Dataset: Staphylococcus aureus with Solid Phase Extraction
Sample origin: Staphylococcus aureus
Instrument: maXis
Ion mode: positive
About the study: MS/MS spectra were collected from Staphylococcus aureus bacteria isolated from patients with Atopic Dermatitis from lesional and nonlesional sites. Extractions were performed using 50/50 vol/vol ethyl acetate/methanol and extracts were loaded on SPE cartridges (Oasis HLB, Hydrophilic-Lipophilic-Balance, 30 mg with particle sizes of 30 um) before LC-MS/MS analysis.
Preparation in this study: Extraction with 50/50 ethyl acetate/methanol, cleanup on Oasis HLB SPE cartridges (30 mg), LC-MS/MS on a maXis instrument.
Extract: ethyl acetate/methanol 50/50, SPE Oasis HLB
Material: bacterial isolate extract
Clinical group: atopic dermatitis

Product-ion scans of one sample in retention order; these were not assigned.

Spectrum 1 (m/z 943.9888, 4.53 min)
193.031 9
249.925 11
350.160 6
381.161 8
446.212 8
457.129 10
464.777 7
552.263 6
567.054 7
585.188 5
587.969 6
622.916 5
747.017 6
943.994 100

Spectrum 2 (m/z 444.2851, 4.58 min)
138.108 13
138.129 25
139.127 9
188.145 13
193.081 7
326.926 5
340.876 9
347.224 25
349.200 10
371.013 7
441.243 7
444.287 100

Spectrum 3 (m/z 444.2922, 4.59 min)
138.132 77
285.193 48
298.928 77
301.235 52
323.088 33
324.003 53
347.230 70
348.231 77
348.351 19
383.216 66
397.142 79
400.858 42
428.034 100

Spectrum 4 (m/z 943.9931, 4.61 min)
305.108 8
397.212 5
411.018 5
497.240 8
520.718 6
533.764 11
550.760 4
554.267 6
555.011 4
683.361 5
828.843 4
832.076 6
905.462 6
943.988 100

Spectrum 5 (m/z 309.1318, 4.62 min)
111.118 69
246.187 86
250.040 77
260.102 48
286.998 81
291.203 100
307.251 62

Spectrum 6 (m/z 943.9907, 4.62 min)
214.112 6
256.988 6
279.071 2
315.850 5
389.203 8
465.172 4
509.653 4
562.682 5
673.358 2
707.041 5
767.992 3
905.016 5
943.993 100

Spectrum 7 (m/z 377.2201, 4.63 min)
235.892 35
276.928 100
308.020 81
309.811 49
375.251 43

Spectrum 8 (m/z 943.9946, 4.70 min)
229.901 5
233.189 6
243.212 7
394.325 6
423.361 5
425.372 7
441.377 12
451.479 7
581.382 5
599.388 5
618.418 11
685.804 5
797.482 9
943.995 100

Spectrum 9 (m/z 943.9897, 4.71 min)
147.066 9
233.198 9
248.207 9
305.087 8
357.129 6
358.176 10
423.356 23
424.384 6
441.378 7
605.446 14
635.412 8
642.008 7
883.268 8
943.983 100

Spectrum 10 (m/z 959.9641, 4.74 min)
229.069 23
279.915 13
315.960 20
318.984 11
433.145 16
655.966 12
658.995 20
686.691 15
698.821 16
713.928 13
818.039 13
957.993 46
958.035 28
959.973 100

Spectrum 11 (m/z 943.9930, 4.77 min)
247.056 9
297.063 7
424.470 10
442.407 7
488.446 5
500.954 5
559.138 2
828.947 7
849.066 4
882.435 3
943.995 100

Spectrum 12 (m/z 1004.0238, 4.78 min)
84.909 6
133.066 11
227.064 11
270.942 5
277.210 6
495.760 7
588.702 5
660.840 5
753.064 7
943.885 6
944.002 100
945.003 30
964.867 6
966.050 5

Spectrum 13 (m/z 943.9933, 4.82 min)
221.148 10
317.116 9
424.877 5
479.678 5
483.033 5
524.263 6
560.734 4
596.815 7
640.904 7
661.332 6
722.915 6
805.954 6
941.015 8
944.001 100

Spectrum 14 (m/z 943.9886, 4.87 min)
223.092 17
228.939 5
324.092 6
521.642 5
524.240 8
579.154 6
610.711 7
626.980 11
636.783 9
641.141 9
676.071 8
789.979 5
878.612 8
943.985 100

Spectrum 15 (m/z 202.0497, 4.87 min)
162.003 12
176.958 23
202.047 100

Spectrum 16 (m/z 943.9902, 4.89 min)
205.111 6
295.045 8
373.123 5
423.750 4
531.304 1
565.893 3
715.052 3
730.605 4
843.385 6
849.338 9
858.720 3
929.931 3
941.486 4
943.991 100

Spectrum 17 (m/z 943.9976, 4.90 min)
141.013 7
164.934 11
392.221 15
481.910 7
519.710 15
598.419 7
641.017 9
661.305 14
696.097 10
761.953 7
866.042 8
924.056 4
928.189 3
943.985 100

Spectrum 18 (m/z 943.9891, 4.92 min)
164.931 11
256.971 5
403.262 5
420.809 8
422.305 7
482.776 6
553.132 8
558.249 4
598.380 9
630.670 6
859.238 6
926.724 3
939.971 5
943.998 100

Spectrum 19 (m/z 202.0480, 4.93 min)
144.991 15
162.029 17
179.011 13
179.225 20
202.050 100

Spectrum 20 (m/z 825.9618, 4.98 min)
120.084 21
223.111 21
229.921 13
245.134 17
245.882 17
294.827 15
323.138 14
337.903 15
339.897 20
410.097 16
451.912 15
684.413 16
693.958 16
825.965 100

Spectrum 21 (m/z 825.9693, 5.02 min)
188.950 9
245.892 29
261.151 7
263.919 10
264.062 8
275.916 7
343.910 7
391.930 10
469.932 10
577.719 8
581.898 7
583.931 8
616.909 8
825.965 100

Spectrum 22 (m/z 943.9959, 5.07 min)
332.998 4
339.902 9
353.097 9
584.718 4
682.920 5
773.171 5
848.030 9
886.119 9
901.873 3
943.997 100

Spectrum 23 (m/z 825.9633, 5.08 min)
166.024 8
227.002 8
227.931 11
246.924 7
288.006 7
317.887 8
383.792 7
386.992 8
553.934 7
563.911 7
693.946 11
695.967 10
792.995 8
825.975 100

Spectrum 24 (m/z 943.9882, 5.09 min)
171.062 10
253.127 5
253.154 5
307.818 5
321.135 4
395.991 8
457.420 2
500.807 7
606.960 4
701.870 3
943.993 100

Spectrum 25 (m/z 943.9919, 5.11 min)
173.055 7
244.922 11
322.934 5
376.131 7
394.940 5
488.915 6
562.149 6
568.680 6
590.880 5
689.243 3
804.950 3
833.545 3
941.503 5
943.981 100

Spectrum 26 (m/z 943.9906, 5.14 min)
397.253 5
454.917 6
539.750 3
578.016 4
657.148 5
674.977 4
675.894 4
858.980 3
916.928 4
923.004 5
940.975 6
941.214 3
943.990 100

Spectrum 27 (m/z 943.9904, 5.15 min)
155.064 10
174.884 11
199.105 8
300.993 8
312.188 8
480.738 7
494.903 10
552.845 5
567.664 5
623.275 5
702.648 4
841.504 9
902.221 4
943.992 100

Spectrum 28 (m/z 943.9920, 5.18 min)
264.995 7
296.813 6
402.819 11
409.012 6
437.186 7
438.192 4
497.217 11
613.368 7
789.961 6
886.150 4
943.985 100

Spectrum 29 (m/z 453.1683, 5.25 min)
281.102 6
341.227 8
359.249 9
413.025 8
429.057 5
453.165 100

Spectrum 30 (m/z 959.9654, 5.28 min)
249.914 7
370.972 17
437.209 10
495.937 13
567.674 12
579.932 7
592.840 8
687.774 12
785.013 7
851.717 11
909.388 12
909.644 12
957.989 41
959.966 100

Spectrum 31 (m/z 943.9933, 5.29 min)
336.112 14
387.259 4
653.027 8
681.709 8
732.796 8
780.765 5
794.594 5
809.706 4
943.982 100

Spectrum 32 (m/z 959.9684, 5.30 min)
278.008 9
335.334 4
391.934 5
455.303 4
456.055 6
489.145 7
548.973 7
657.038 8
673.921 6
735.052 5
825.979 6
917.275 7
958.008 18
959.965 100

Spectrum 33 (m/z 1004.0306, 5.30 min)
83.024 15
184.024 14
250.130 9
300.972 9
325.102 8
499.883 13
597.364 12
825.402 10
881.600 8
943.759 9
943.884 10
943.991 100
944.985 24
1004.020 8

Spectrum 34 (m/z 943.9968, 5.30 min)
148.035 11
172.909 7
319.974 7
320.854 7
439.304 5
524.503 9
558.983 6
561.292 12
564.628 12
614.022 7
618.970 6
662.947 6
793.607 9
943.996 100

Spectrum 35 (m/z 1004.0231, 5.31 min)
267.123 22
389.013 9
459.855 12
808.659 8
849.045 11
900.741 10
903.018 8
921.841 12
943.995 100
944.299 13
945.009 11
945.057 9
945.102 10
946.045 13

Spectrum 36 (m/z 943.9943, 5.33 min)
112.050 8
236.921 8
396.909 3
488.125 4
510.785 5
534.711 8
657.234 5
884.997 6
943.994 100

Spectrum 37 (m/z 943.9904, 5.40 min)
194.986 11
197.125 5
369.003 13
882.889 8
943.987 100

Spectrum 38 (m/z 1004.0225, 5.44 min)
127.033 10
257.000 8
432.239 6
448.880 7
515.945 5
588.550 5
595.018 9
648.764 11
814.446 5
874.741 7
916.050 7
944.000 100
944.921 12
945.002 29

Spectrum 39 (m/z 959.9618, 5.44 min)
269.099 16
314.178 13
402.755 16
404.495 17
452.216 11
536.632 11
539.983 11
641.315 13
726.282 13
825.962 11
836.923 17
843.617 10
957.987 29
959.968 100

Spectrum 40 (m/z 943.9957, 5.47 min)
512.843 9
618.402 7
846.788 10
906.940 3
943.998 100

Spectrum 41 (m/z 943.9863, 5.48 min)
235.049 7
282.159 13
325.794 10
351.099 10
374.827 6
439.229 7
493.003 8
515.230 7
551.524 7
718.976 7
810.716 9
876.051 7
903.389 5
943.989 100

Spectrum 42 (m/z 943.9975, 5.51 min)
148.007 7
256.163 8
321.947 5
524.327 9
530.278 6
531.059 4
545.023 8
735.965 4
848.442 3
904.883 8
926.620 6
942.064 5
943.999 100

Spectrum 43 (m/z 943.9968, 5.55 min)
156.984 66
221.134 91
256.089 100
323.163 98
362.910 67
372.172 53
444.195 50
455.163 53
506.792 58
741.308 83
780.937 53
787.997 55
904.018 73
942.024 45

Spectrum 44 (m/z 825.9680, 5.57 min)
229.929 14
244.915 13
245.889 30
258.961 17
265.905 14
337.900 15
344.872 18
381.107 14
469.918 16
581.914 19
581.949 20
693.965 15
710.312 14
825.964 100

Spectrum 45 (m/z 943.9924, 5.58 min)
302.893 12
358.149 8
399.148 8
409.173 5
545.977 11
560.323 12
587.016 6
735.425 4
739.012 8
854.011 10
889.820 6
904.434 9
943.992 100

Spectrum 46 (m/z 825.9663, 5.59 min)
229.913 11
243.885 8
245.892 18
247.890 8
275.905 12
337.886 8
360.903 7
449.905 8
470.928 8
475.742 7
581.940 16
584.933 9
693.954 8
825.970 100

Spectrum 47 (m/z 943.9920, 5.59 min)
147.053 11
346.033 10
362.225 10
425.146 6
506.997 6
515.382 3
526.892 7
622.112 8
670.929 2
702.073 4
789.992 5
884.842 8
905.017 10
943.989 100

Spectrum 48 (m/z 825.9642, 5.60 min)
245.890 19
254.931 11
259.148 9
328.298 9
333.928 10
459.957 10
467.886 14
467.926 12
469.886 9
551.721 10
605.978 13
693.957 10
696.947 9
825.961 100

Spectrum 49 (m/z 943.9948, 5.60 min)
178.935 8
367.025 8
430.108 3
479.167 8
525.747 13
632.304 8
685.001 5
716.239 2
755.171 11
796.913 8
798.983 8
943.982 100

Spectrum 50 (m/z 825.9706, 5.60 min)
247.006 9
263.906 10
279.934 7
337.893 8
362.940 9
390.171 7
476.909 8
541.004 7
579.925 8
582.925 8
597.705 8
695.933 7
787.989 8
825.969 100

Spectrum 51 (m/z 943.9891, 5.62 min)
149.008 11
178.000 7
269.874 6
325.202 13
343.176 10
433.903 10
540.269 7
548.746 5
609.107 10
743.113 9
784.066 10
905.038 3
943.983 100

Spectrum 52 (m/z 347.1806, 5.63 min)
226.963 10
248.116 8
324.097 19
331.146 7
347.183 100

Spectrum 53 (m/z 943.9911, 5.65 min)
168.975 6
237.034 6
332.863 6
333.175 6
421.191 5
455.155 4
478.814 5
526.104 4
541.173 5
606.065 7
705.417 4
933.492 4
942.104 3
943.992 100

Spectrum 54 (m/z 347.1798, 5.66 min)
316.954 6
331.223 12
347.178 100

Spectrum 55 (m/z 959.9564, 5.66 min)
275.082 16
291.066 13
472.206 13
477.121 12
506.660 21
537.726 17
695.252 18
720.958 15
837.057 15
956.957 12
957.679 12
957.983 31
958.142 11
959.959 100

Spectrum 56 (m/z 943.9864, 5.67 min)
129.031 14
492.964 7
637.115 6
754.044 6
826.997 10
882.819 6
883.085 8
943.997 100

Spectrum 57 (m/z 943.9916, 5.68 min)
197.167 8
331.135 8
332.855 7
364.816 7
637.148 4
919.052 8
934.327 5
941.026 6
942.398 6
943.994 100

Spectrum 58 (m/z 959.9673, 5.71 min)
209.024 18
226.077 8
331.127 11
353.923 8
359.057 18
467.901 12
477.163 25
514.096 11
690.050 13
691.008 9
705.769 11
956.966 9
957.969 41
959.965 100

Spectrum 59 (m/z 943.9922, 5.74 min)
220.931 10
340.184 17
412.920 4
492.791 10
542.322 9
606.847 14
704.899 9
812.986 10
889.898 9
918.054 5
944.001 100

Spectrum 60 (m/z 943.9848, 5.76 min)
291.122 14
364.988 7
397.260 6
661.086 9
691.865 3
728.034 9
729.168 3
790.002 3
814.404 4
859.411 5
924.965 5
930.587 5
941.482 4
943.993 100
